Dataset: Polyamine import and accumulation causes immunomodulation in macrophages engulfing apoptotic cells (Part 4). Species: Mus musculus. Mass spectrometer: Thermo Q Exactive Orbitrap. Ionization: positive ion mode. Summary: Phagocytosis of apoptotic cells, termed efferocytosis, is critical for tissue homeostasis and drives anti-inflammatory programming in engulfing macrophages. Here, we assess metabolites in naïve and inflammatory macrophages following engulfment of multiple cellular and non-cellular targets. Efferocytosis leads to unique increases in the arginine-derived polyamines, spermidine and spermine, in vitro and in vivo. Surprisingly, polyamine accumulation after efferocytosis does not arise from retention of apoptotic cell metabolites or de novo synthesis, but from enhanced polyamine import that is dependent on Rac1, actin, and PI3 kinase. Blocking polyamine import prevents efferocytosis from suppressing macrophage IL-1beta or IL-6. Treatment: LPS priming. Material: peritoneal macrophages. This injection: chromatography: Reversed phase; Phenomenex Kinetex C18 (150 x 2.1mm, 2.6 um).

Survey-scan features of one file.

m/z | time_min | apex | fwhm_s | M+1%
83.061 | 0.09 | 2.0e7 | 2 | -
159.969 | 0.10 | 6.5e6 | 4 | -
98.512 | 0.13 | 1.2e7 | 1 | -
83.061 | 0.15 | 2.2e7 | 7 | -
83.061 | 0.22 | 2.3e7 | 2 | -
110.522 | 0.22 | 1.5e6 | 17 | -
76.040 | 0.23 | 5.6e6 | 4 | -
76.040 | 0.29 | 5.5e6 | 3 | -
83.061 | 0.30 | 2.2e7 | 5 | -
159.969 | 0.30 | 6.0e6 | 4 | -
89.507 | 0.32 | 1.6e6 | 7 | -
76.040 | 0.34 | 5.1e6 | 1 | -
98.512 | 0.35 | 1.1e7 | 2 | -
76.040 | 0.35 | 5.4e6 | 2 | -
159.969 | 0.36 | 6.1e6 | 1 | -
76.040 | 0.37 | 5.6e6 | 2 | -
159.969 | 0.39 | 6.2e6 | 2 | -
76.040 | 0.41 | 5.7e6 | 4 | -
89.507 | 0.43 | 1.6e6 | 2 | -
159.969 | 0.44 | 6.7e6 | 3 | -
83.061 | 0.46 | 2.2e7 | 7 | -
113.071 | 0.46 | 2.8e6 | 12 | -
89.507 | 0.49 | 1.6e6 | 3 | -
98.512 | 0.53 | 1.7e7 | 3 | -
89.507 | 0.53 | 1.8e6 | 2 | -
76.040 | 0.55 | 5.6e6 | 5 | -
159.969 | 0.56 | 9.7e6 | 6 | -
89.507 | 0.56 | 2.7e6 | 1 | -
102.034 | 0.57 | 1.2e7 | 22 | -
182.985 | 0.58 | 4.9e7 | 4 | 4
110.020 | 0.58 | 3.8e7 | 4 | 0
98.512 | 0.58 | 2.8e7 | 3 | -
83.061 | 0.58 | 2.2e7 | 4 | -
141.958 | 0.58 | 1.7e7 | 4 | 2
167.012 | 0.58 | 1.5e7 | 3 | 5
159.969 | 0.58 | 1.5e7 | 1 | 2
90.526 | 0.58 | 1.2e7 | 2 | -
125.986 | 0.58 | 9.7e6 | 3 | 3
143.997 | 0.58 | 6.7e6 | 3 | 2
89.507 | 0.58 | 3.5e6 | 2 | -
110.522 | 0.58 | 3.0e6 | 4 | -
139.018 | 0.58 | 3.0e6 | 3 | -
271.916 | 0.58 | 2.1e6 | 2 | -
97.515 | 0.58 | 1.7e6 | 4 | 12
152.995 | 0.58 | 1.7e6 | 3 | -
287.888 | 0.58 | 1.6e6 | 3 | 8
328.914 | 0.58 | 1.5e6 | 2 | 11
81.521 | 0.58 | 2.0e6 | 2 | -
94.046 | 0.59 | 9.2e6 | 3 | -
151.035 | 0.59 | 8.8e6 | 2 | 3
82.538 | 0.59 | 6.0e6 | 2 | -
123.040 | 0.59 | 4.8e6 | 2 | 4
128.019 | 0.59 | 3.1e6 | 2 | 11
95.044 | 0.59 | 1.3e6 | 2 | -
102.034 | 0.60 | 2.0e7 | 3 | -
90.526 | 0.60 | 1.2e7 | 2 | -
97.992 | 0.60 | 2.3e6 | 3 | -
122.547 | 0.60 | 2.3e6 | 3 | -
79.019 | 0.60 | 2.1e6 | 3 | -
193.973 | 0.60 | 1.9e6 | 2 | -
88.024 | 0.60 | 1.6e6 | 4 | -
102.536 | 0.60 | 1.6e6 | 3 | -
304.893 | 0.60 | 1.4e6 | 2 | -
158.964 | 0.61 | 4.1e7 | 1 | -
111.039 | 0.61 | 1.1e7 | 1 | -
112.087 | 0.61 | 1.0e7 | 3 | 5
146.165 | 0.61 | 9.7e6 | 2 | 6
99.532 | 0.61 | 9.4e6 | 4 | -
288.921 | 0.61 | 7.0e6 | 1 | -
220.934 | 0.61 | 5.7e6 | 2 | -
356.908 | 0.61 | 3.6e6 | 2 | 6
424.895 | 0.61 | 3.1e6 | 2 | -
492.883 | 0.61 | 2.3e6 | 2 | -
560.870 | 0.61 | 1.9e6 | 1 | -
628.857 | 0.61 | 1.6e6 | 2 | -
124.037 | 0.61 | 1.7e6 | 3 | -
566.887 | 0.62 | 3.1e7 | 2 | 9
634.874 | 0.62 | 2.4e7 | 2 | 11
702.861 | 0.62 | 2.1e7 | 1 | 11
770.848 | 0.62 | 1.5e7 | 1 | 12
838.836 | 0.62 | 1.1e7 | 1 | 14
906.823 | 0.62 | 6.9e6 | 1 | 14
668.868 | 0.62 | 6.5e6 | 1 | -
736.855 | 0.62 | 6.0e6 | 1 | -
600.880 | 0.62 | 5.2e6 | 2 | -
185.114 | 0.62 | 4.9e6 | 3 | 9
804.842 | 0.62 | 3.9e6 | 2 | -
974.811 | 0.62 | 3.3e6 | 2 | -
872.830 | 0.62 | 3.2e6 | 1 | -
710.848 | 0.62 | 2.6e6 | 1 | -
744.842 | 0.62 | 2.5e6 | 1 | -
676.855 | 0.62 | 2.3e6 | 1 | -
940.818 | 0.62 | 2.1e6 | 1 | -
786.822 | 0.62 | 1.9e6 | 1 | -
608.867 | 0.62 | 1.7e6 | 1 | -
669.369 | 0.62 | 1.6e6 | 1 | -
737.357 | 0.62 | 1.5e6 | 1 | -
135.053 | 0.62 | 1.4e6 | 3 | -
703.363 | 0.62 | 1.4e6 | 1 | -
226.951 | 0.62 | 2.9e8 | 2 | 3
90.977 | 0.62 | 2.0e8 | 1 | 1
158.964 | 0.62 | 9.0e7 | 1 | -
362.925 | 0.62 | 6.6e7 | 2 | 6
430.912 | 0.62 | 5.8e7 | 2 | 7
294.938 | 0.62 | 4.7e7 | 2 | 4
498.899 | 0.62 | 3.6e7 | 2 | 8
242.925 | 0.62 | 2.6e7 | 2 | 3
378.899 | 0.62 | 7.6e6 | 2 | -
446.886 | 0.62 | 6.5e6 | 2 | 5
310.912 | 0.62 | 5.6e6 | 2 | -
132.003 | 0.62 | 4.1e6 | 2 | -
514.874 | 0.62 | 4.0e6 | 2 | -
582.861 | 0.62 | 3.3e6 | 2 | -
650.848 | 0.62 | 2.6e6 | 1 | -
718.835 | 0.62 | 2.3e6 | 1 | -
82.027 | 0.62 | 1.7e6 | 3 | -
765.834 | 0.62 | 1.7e6 | 1 | -
80.948 | 0.63 | 2.2e7 | 1 | -
420.884 | 0.63 | 1.8e7 | 1 | -
488.871 | 0.63 | 1.2e7 | 1 | -
556.858 | 0.63 | 1.0e7 | 1 | -
105.043 | 0.63 | 9.9e6 | 3 | 4
624.845 | 0.63 | 8.9e6 | 1 | -
692.832 | 0.63 | 6.5e6 | 1 | -
106.951 | 0.63 | 5.3e6 | 2 | -
422.880 | 0.63 | 5.1e6 | 1 | -
232.917 | 0.63 | 4.6e6 | 2 | -
760.820 | 0.63 | 4.4e6 | 1 | -
490.868 | 0.63 | 3.9e6 | 2 | -
300.904 | 0.63 | 3.9e6 | 1 | -
174.938 | 0.63 | 3.8e6 | 2 | -
828.807 | 0.63 | 3.1e6 | 1 | -
558.855 | 0.63 | 2.9e6 | 1 | -
436.857 | 0.63 | 2.5e6 | 1 | -
436.878 | 0.63 | 2.4e6 | 1 | -
368.891 | 0.63 | 1.9e6 | 1 | -
504.865 | 0.63 | 1.8e6 | 1 | -
322.886 | 0.63 | 1.7e6 | 1 | -
254.899 | 0.63 | 1.4e6 | 2 | -
90.977 | 0.64 | 2.1e8 | 1 | 1
216.922 | 0.64 | 1.1e8 | 2 | 2
352.896 | 0.64 | 2.0e7 | 1 | -
82.945 | 0.64 | 2.0e7 | 1 | -
232.896 | 0.64 | 1.6e7 | 2 | -
284.909 | 0.64 | 1.5e7 | 1 | -
478.842 | 0.64 | 7.4e6 | 1 | -
354.893 | 0.64 | 6.1e6 | 1 | -
234.893 | 0.64 | 6.0e6 | 1 | -
286.906 | 0.64 | 4.8e6 | 1 | -
480.839 | 0.64 | 4.3e6 | 1 | -
368.870 | 0.64 | 3.1e6 | 1 | -
300.883 | 0.64 | 2.4e6 | 1 | -
206.893 | 0.64 | 2.5e7 | 1 | -
208.890 | 0.64 | 1.6e7 | 1 | -
148.935 | 0.64 | 1.2e7 | 2 | -
342.868 | 0.64 | 1.2e7 | 1 | -
274.880 | 0.64 | 1.1e7 | 1 | -
96.922 | 0.64 | 1.1e7 | 2 | -
276.878 | 0.64 | 7.5e6 | 1 | -
344.865 | 0.64 | 7.0e6 | 1 | -
400.826 | 0.64 | 6.5e6 | 1 | -
402.823 | 0.64 | 6.0e6 | 1 | -
332.839 | 0.64 | 5.5e6 | 1 | -
334.836 | 0.64 | 5.3e6 | 1 | -
280.091 | 0.64 | 4.4e6 | 1 | -
150.932 | 0.64 | 4.3e6 | 2 | -
222.867 | 0.64 | 4.0e6 | 1 | -
98.919 | 0.64 | 3.3e6 | 2 | -
224.864 | 0.64 | 3.0e6 | 1 | -
283.069 | 0.64 | 2.8e6 | 2 | -
210.888 | 0.64 | 2.4e6 | 1 | -
290.854 | 0.64 | 2.0e6 | 1 | -
290.875 | 0.64 | 1.8e6 | 1 | -
112.896 | 0.64 | 1.6e6 | 2 | -
80.948 | 0.65 | 8.0e7 | 2 | -
219.026 | 0.65 | 1.5e7 | 1 | 5
225.034 | 0.65 | 1.0e7 | 1 | -
266.849 | 0.65 | 8.1e6 | 1 | -
264.852 | 0.65 | 7.9e6 | 1 | -
261.087 | 0.65 | 6.5e6 | 2 | 7
271.039 | 0.65 | 4.5e6 | 1 | -
324.807 | 0.65 | 3.5e6 | 1 | -
322.810 | 0.65 | 2.8e6 | 1 | -
382.766 | 0.65 | 2.6e6 | 1 | -
328.998 | 0.65 | 2.5e6 | 1 | -
186.912 | 0.65 | 2.1e6 | 3 | -
326.804 | 0.65 | 1.9e6 | 1 | -
113.108 | 0.65 | 1.8e6 | 1 | -
380.768 | 0.65 | 1.6e6 | 1 | -
452.750 | 0.65 | 1.4e6 | 1 | -
203.052 | 0.65 | 1.5e8 | 1 | 7
256.820 | 0.65 | 1.3e7 | 3 | -
83.061 | 0.65 | 1.2e7 | 1 | -
138.906 | 0.65 | 1.1e7 | 4 | -
383.115 | 0.65 | 1.0e7 | 1 | 12
196.865 | 0.65 | 9.8e6 | 3 | -
254.823 | 0.65 | 9.7e6 | 3 | -
198.862 | 0.65 | 9.0e6 | 4 | -
140.903 | 0.65 | 7.4e6 | 4 | -
258.817 | 0.65 | 5.8e6 | 3 | -
239.105 | 0.65 | 5.8e6 | 1 | -
244.079 | 0.65 | 5.0e6 | 1 | -
314.778 | 0.65 | 4.0e6 | 4 | -
372.737 | 0.65 | 3.4e6 | 2 | -
105.111 | 0.65 | 2.7e6 | 1 | -
200.859 | 0.65 | 2.6e6 | 4 | -
316.775 | 0.65 | 2.6e6 | 4 | -
374.734 | 0.65 | 2.5e6 | 3 | -
494.841 | 0.65 | 2.5e6 | 2 | -
312.781 | 0.65 | 2.4e6 | 4 | -
263.007 | 0.65 | 2.1e6 | 1 | -
272.794 | 0.65 | 1.9e6 | 3 | -
430.695 | 0.65 | 1.7e6 | 2 | -
370.740 | 0.65 | 1.7e6 | 3 | -
432.692 | 0.65 | 1.5e6 | 3 | -
270.797 | 0.65 | 1.5e6 | 2 | -
74.061 | 0.66 | 1.2e7 | 1 | -
323.010 | 0.66 | 8.4e6 | 3 | 6
318.969 | 0.66 | 8.4e6 | 2 | -
261.010 | 0.66 | 6.8e6 | 2 | -
320.966 | 0.66 | 5.4e6 | 2 | -
118.086 | 0.66 | 5.2e6 | 2 | -
376.927 | 0.66 | 4.7e6 | 1 | -
378.924 | 0.66 | 4.2e6 | 1 | -
380.969 | 0.66 | 2.8e6 | 2 | -
162.112 | 0.66 | 2.6e6 | 1 | -
496.838 | 0.66 | 1.5e6 | 2 | -
492.844 | 0.66 | 1.5e6 | 1 | -
380.921 | 0.66 | 1.3e6 | 1 | -
132.077 | 0.66 | 3.4e7 | 1 | 4
116.071 | 0.67 | 3.2e6 | 2 | -
75.064 | 0.67 | 2.4e6 | 1 | -
204.123 | 0.67 | 1.2e7 | 1 | 8
194.117 | 0.67 | 7.0e6 | 1 | 11
139.050 | 0.67 | 4.0e6 | 2 | -
121.040 | 0.67 | 2.4e6 | 2 | -
224.128 | 0.67 | 2.2e6 | 1 | -
192.138 | 0.67 | 2.2e6 | 1 | -
146.117 | 0.67 | 1.8e6 | 1 | -
178.122 | 0.67 | 1.7e6 | 1 | -
308.090 | 0.67 | 1.5e6 | 1 | -
75.056 | 0.67 | 1.3e6 | 65 | -
140.011 | 0.68 | 1.2e7 | 2 | -
153.138 | 0.68 | 1.3e6 | 2 | -
98.985 | 0.68 | 6.5e7 | 2 | -
76.040 | 0.68 | 7.7e6 | 5 | -
74.097 | 0.68 | 6.1e6 | 13 | -
280.846 | 0.68 | 5.0e6 | 4 | -
258.865 | 0.68 | 4.9e6 | 4 | -
282.843 | 0.68 | 3.4e6 | 4 | -
260.862 | 0.68 | 3.3e6 | 4 | -
224.885 | 0.68 | 2.9e6 | 5 | -
200.906 | 0.68 | 2.5e6 | 4 | -
338.805 | 0.68 | 2.0e6 | 4 | -
340.802 | 0.68 | 1.9e6 | 4 | -
316.823 | 0.68 | 1.8e6 | 4 | -
318.820 | 0.68 | 1.8e6 | 4 | -
376.778 | 0.68 | 1.3e6 | 4 | -
142.948 | 0.69 | 6.2e7 | 5 | -
164.930 | 0.69 | 4.9e7 | 4 | -
83.061 | 0.69 | 3.7e7 | 2 | -
222.888 | 0.69 | 1.0e7 | 4 | -
320.865 | 0.69 | 5.2e6 | 4 | -
180.904 | 0.69 | 4.8e6 | 4 | -
342.846 | 0.69 | 3.2e6 | 4 | -
158.922 | 0.69 | 2.5e6 | 5 | -
322.861 | 0.69 | 1.6e6 | 4 | -
278.880 | 0.69 | 1.5e6 | 4 | -
124.938 | 0.69 | 1.4e6 | 5 | -
140.011 | 0.69 | 1.6e7 | 5 | 2
262.906 | 0.69 | 1.5e7 | 5 | -
382.864 | 0.69 | 3.8e6 | 4 | -
284.888 | 0.69 | 3.2e6 | 4 | -
404.846 | 0.69 | 1.6e6 | 4 | -
98.985 | 0.70 | 7.1e7 | 3 | -
183.974 | 0.70 | 1.6e6 | 4 | -
83.061 | 0.72 | 4.4e7 | 3 | -
131.010 | 0.72 | 1.9e6 | 5 | -
240.924 | 0.73 | 4.4e6 | 5 | -
76.040 | 0.74 | 7.3e6 | 1 | -
103.051 | 0.74 | 1.5e6 | 77 | -
83.061 | 0.75 | 4.3e7 | 4 | -
123.055 | 0.75 | 9.1e6 | 2 | 5
76.040 | 0.75 | 7.3e6 | 2 | -
84.056 | 0.75 | 2.0e6 | 64 | 3
293.097 | 0.75 | 1.6e6 | 2 | 9
170.096 | 0.76 | 3.3e6 | 18 | 11
113.071 | 0.76 | 3.1e6 | 21 | -
163.133 | 0.76 | 2.4e6 | 56 | -
88.076 | 0.76 | 1.9e6 | 12 | -
84.045 | 0.76 | 1.6e6 | 9 | -
158.081 | 0.76 | 1.3e6 | 63 | -
74.061 | 0.77 | 1.5e7 | 2 | -
229.906 | 0.79 | 2.8e6 | 9 | -
218.984 | 0.79 | 1.9e6 | 9 | -
291.906 | 0.79 | 1.7e6 | 7 | -
270.932 | 0.79 | 1.5e6 | 7 | 4
72.082 | 0.79 | 2.5e6 | 9 | 4
234.956 | 0.79 | 2.2e6 | 10 | 7
110.020 | 0.80 | 9.1e6 | 6 | -
98.512 | 0.85 | 7.1e6 | 7 | -
113.964 | 0.87 | 4.4e6 | 5 | -
172.977 | 0.87 | 2.1e6 | 13 | -
110.020 | 0.88 | 1.0e7 | 1 | -
76.040 | 0.88 | 5.8e6 | 2 | -
83.061 | 0.90 | 1.8e7 | 2 | -
98.512 | 0.92 | 7.8e6 | 3 | -
76.040 | 0.93 | 5.9e6 | 4 | -
159.969 | 0.93 | 2.7e6 | 7 | -
172.956 | 0.95 | 5.5e6 | 23 | -
174.953 | 0.95 | 1.5e6 | 23 | -
98.512 | 0.96 | 8.8e6 | 2 | -
102.034 | 0.98 | 5.5e6 | 14 | -
98.512 | 0.99 | 9.5e6 | 8 | -
76.040 | 0.99 | 5.6e6 | 2 | -
159.969 | 0.99 | 3.3e6 | 2 | -
131.974 | 0.99 | 2.7e6 | 40 | -
113.964 | 1.01 | 7.1e6 | 12 | -
141.958 | 1.01 | 4.5e6 | 41 | 3
159.969 | 1.01 | 3.4e6 | 10 | 3
170.096 | 1.01 | 2.9e6 | 5 | -
113.071 | 1.01 | 2.6e6 | 11 | -
182.985 | 1.02 | 1.4e7 | 41 | -
110.020 | 1.02 | 1.4e7 | 11 | -
83.061 | 1.05 | 2.2e7 | 9 | -
154.990 | 1.07 | 9.3e6 | 21 | 2
158.961 | 1.07 | 1.7e6 | 46 | -
102.034 | 1.08 | 6.9e6 | 11 | -
76.040 | 1.10 | 5.3e6 | 3 | -
110.020 | 1.11 | 1.3e7 | 5 | -
76.040 | 1.11 | 5.8e6 | 8 | -
83.061 | 1.12 | 2.6e7 | 9 | -
167.013 | 1.15 | 5.8e6 | 25 | -
170.096 | 1.15 | 2.8e6 | 6 | -
76.040 | 1.16 | 5.3e6 | 2 | -
110.020 | 1.19 | 1.0e7 | 8 | -
154.990 | 1.19 | 6.7e6 | 8 | -
170.096 | 1.21 | 2.8e6 | 4 | -
98.512 | 1.21 | 6.7e6 | 7 | -
159.969 | 1.21 | 2.7e6 | 3 | -
381.985 | 1.21 | 1.5e6 | 26 | -
159.969 | 1.27 | 2.5e6 | 3 | -
113.071 | 1.27 | 2.6e6 | 7 | 5
170.096 | 1.27 | 2.6e6 | 3 | -
159.969 | 1.29 | 2.9e6 | 1 | -
110.020 | 1.34 | 8.5e6 | 1 | -
98.512 | 1.36 | 7.0e6 | 4 | -
98.512 | 1.39 | 7.9e6 | 3 | -
346.008 | 1.40 | 1.4e7 | 24 | 11
110.020 | 1.40 | 9.8e6 | 7 | -
154.990 | 1.40 | 6.9e6 | 10 | -
102.034 | 1.40 | 6.1e6 | 14 | -
113.964 | 1.40 | 5.8e6 | 11 | -
167.013 | 1.40 | 5.5e6 | 30 | 5
90.526 | 1.40 | 4.1e6 | 52 | -
125.986 | 1.40 | 3.4e6 | 50 | 3
159.969 | 1.40 | 3.3e6 | 6 | -
99.532 | 1.40 | 2.8e6 | 48 | -
113.071 | 1.40 | 2.7e6 | 10 | -
170.096 | 1.40 | 2.7e6 | 6 | -
143.997 | 1.40 | 2.4e6 | 40 | -
99.056 | 1.40 | 1.5e6 | 56 | -
76.040 | 1.40 | 5.6e6 | 2 | -
159.969 | 1.42 | 3.0e6 | 4 | -
83.061 | 1.43 | 2.1e7 | 4 | -
111.039 | 1.43 | 2.1e6 | 48 | -
76.040 | 1.45 | 5.7e6 | 3 | -
170.096 | 1.46 | 2.9e6 | 7 | -
76.040 | 1.50 | 5.9e6 | 3 | -
76.040 | 1.53 | 5.4e6 | 2 | -
102.034 | 1.53 | 6.0e6 | 18 | -
293.097 | 1.62 | 5.4e6 | 19 | 10
170.096 | 1.65 | 2.7e6 | 3 | -
74.097 | 1.67 | 7.7e6 | 1 | -
111.021 | 1.67 | 4.0e6 | 5 | -
194.117 | 1.67 | 5.0e6 | 1 | -
178.122 | 1.69 | 1.9e6 | 2 | -
195.122 | 1.70 | 1.3e6 | 2 | -
128.143 | 1.71 | 2.9e6 | 2 | 7
192.138 | 1.71 | 2.1e6 | 1 | 9
239.148 | 1.71 | 1.4e6 | 1 | -
153.138 | 1.71 | 1.5e6 | 2 | 9
300.201 | 1.72 | 1.6e6 | 1 | -
110.020 | 1.73 | 7.7e6 | 3 | -
100.076 | 1.73 | 2.8e6 | 3 | 5
154.990 | 1.73 | 4.8e6 | 8 | -
112.018 | 1.73 | 4.0e6 | 4 | -
344.227 | 1.73 | 1.8e6 | 1 | 15
74.097 | 1.74 | 7.6e6 | 4 | -
139.018 | 1.74 | 1.4e6 | 10 | -
388.253 | 1.74 | 1.4e6 | 1 | -
83.061 | 1.74 | 6.2e7 | 2 | -
114.092 | 1.75 | 3.7e6 | 7 | 6
111.021 | 1.76 | 1.3e7 | 5 | -
130.159 | 1.76 | 4.2e6 | 2 | 8
210.110 | 1.76 | 1.5e6 | 2 | -
170.117 | 1.77 | 5.7e6 | 2 | 9
188.128 | 1.77 | 4.0e6 | 2 | 9
233.185 | 1.77 | 2.0e6 | 2 | 11
83.061 | 1.79 | 1.5e8 | 3 | 5
